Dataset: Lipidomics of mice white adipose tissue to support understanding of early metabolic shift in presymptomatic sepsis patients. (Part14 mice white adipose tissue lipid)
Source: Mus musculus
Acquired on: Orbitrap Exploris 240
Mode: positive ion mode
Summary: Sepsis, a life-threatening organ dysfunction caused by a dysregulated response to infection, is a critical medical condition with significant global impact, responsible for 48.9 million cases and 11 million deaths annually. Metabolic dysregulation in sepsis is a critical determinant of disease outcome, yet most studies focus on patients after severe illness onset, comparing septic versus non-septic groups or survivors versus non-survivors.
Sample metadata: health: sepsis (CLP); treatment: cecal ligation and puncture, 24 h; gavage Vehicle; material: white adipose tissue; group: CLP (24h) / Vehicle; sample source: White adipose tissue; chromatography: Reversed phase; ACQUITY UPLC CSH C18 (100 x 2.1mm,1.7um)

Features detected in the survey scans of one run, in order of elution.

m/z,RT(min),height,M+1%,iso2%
716.642,14.34,1.0e6,61,-
721.594,14.34,9.2e5,-,-
713.529,14.34,7.3e5,61,-
876.725,14.34,6.4e5,-,-
1263.143,14.34,4.7e5,-,-
1294.112,14.35,6.7e6,82,38
687.533,14.35,6.5e6,45,15
631.566,14.35,4.2e6,46,10
770.629,14.35,3.7e6,52,22
708.650,14.35,3.6e6,53,10
694.634,14.35,3.6e6,49,-
1131.295,14.35,2.4e6,100,70
1320.127,14.35,2.2e6,92,49
758.629,14.35,2.1e6,56,-
1130.294,14.35,1.9e6,-,-
826.692,14.35,1.5e6,60,-
722.666,14.35,9.4e5,53,-
598.577,14.35,8.5e5,40,-
798.662,14.35,6.2e5,-,-
603.533,14.35,6.0e5,-,-
744.592,14.36,4.5e6,54,16
1186.358,14.36,1.2e6,115,-
724.642,14.36,1.1e6,53,-
775.586,14.36,7.8e5,62,-
812.677,14.36,7.4e5,63,-
1172.310,14.36,7.3e5,-,-
814.692,14.36,7.2e5,-,-
786.638,14.36,6.2e5,-,-
739.545,14.36,5.9e5,57,-
763.586,14.36,5.7e5,-,-
710.627,14.36,5.7e5,50,-
1282.303,14.36,5.6e5,75,-
728.570,14.36,4.5e5,-,-
749.548,14.37,1.2e6,-,-
650.577,14.37,6.9e5,-,-
699.553,14.39,5.9e6,48,10
715.527,14.39,3.2e6,47,15
668.582,14.39,2.1e6,-,-
580.603,14.39,1.7e6,42,-
653.692,14.39,1.1e6,46,-
772.274,14.39,5.4e5,76,48
673.537,14.39,5.0e5,51,-
750.660,14.40,9.0e6,50,15
630.619,14.40,8.6e6,48,-
736.645,14.40,4.2e6,49,-
686.585,14.40,1.7e6,44,-
907.699,14.40,8.2e5,-,-
964.795,14.40,5.5e5,64,-
908.736,14.40,4.8e5,61,-
870.694,14.40,4.8e5,46,-
707.703,14.42,1.8e6,58,19
1347.168,14.42,7.0e5,92,-
693.684,14.42,5.7e5,-,-
902.742,14.43,1.4e6,64,-
660.569,14.43,7.8e5,38,-
681.686,14.43,7.6e5,65,-
958.806,14.43,6.9e5,60,27
1373.185,14.43,5.4e5,-,-
748.645,14.44,6.9e6,47,-
762.661,14.44,5.8e6,47,15
604.603,14.44,5.7e6,43,-
695.702,14.44,5.0e6,58,15
644.596,14.44,5.0e6,44,10
697.574,14.44,4.6e6,50,-
632.634,14.44,4.5e6,48,11
934.345,14.44,4.4e6,90,79
705.723,14.44,3.1e6,53,10
812.698,14.44,1.5e6,63,-
734.666,14.44,1.1e6,41,-
834.677,14.44,8.8e5,49,-
1319.176,14.44,7.0e5,91,-
931.773,14.44,4.4e5,-,-
725.569,14.45,6.1e6,48,12
687.533,14.45,3.3e6,44,-
741.543,14.45,3.2e6,52,18
817.715,14.45,2.7e6,55,14
713.549,14.45,1.9e6,48,-
1266.261,14.45,1.8e6,-,-
1207.294,14.45,1.4e6,89,68
1293.159,14.45,6.1e5,97,-
1262.356,14.45,5.2e5,121,-
1387.288,14.45,5.1e5,45,-
1375.145,14.45,4.6e5,-,-
908.693,14.45,4.3e5,-,-
671.559,14.46,9.0e6,48,12
606.618,14.46,4.9e6,45,8
679.708,14.46,3.2e6,48,9
708.650,14.46,1.5e6,52,-
1206.293,14.46,1.1e6,-,-
628.602,14.46,5.6e5,46,-
369.336,14.46,5.4e5,-,-
1419.277,14.46,5.1e5,-,-
906.260,14.46,4.7e5,90,68
1396.412,14.47,5.5e6,118,-
1410.419,14.47,3.2e6,127,-
1056.276,14.47,1.8e6,102,87
676.588,14.47,1.6e6,59,-
1369.602,14.47,1.2e6,104,-
1409.409,14.47,1.2e6,-,-
949.689,14.47,1.1e6,73,40
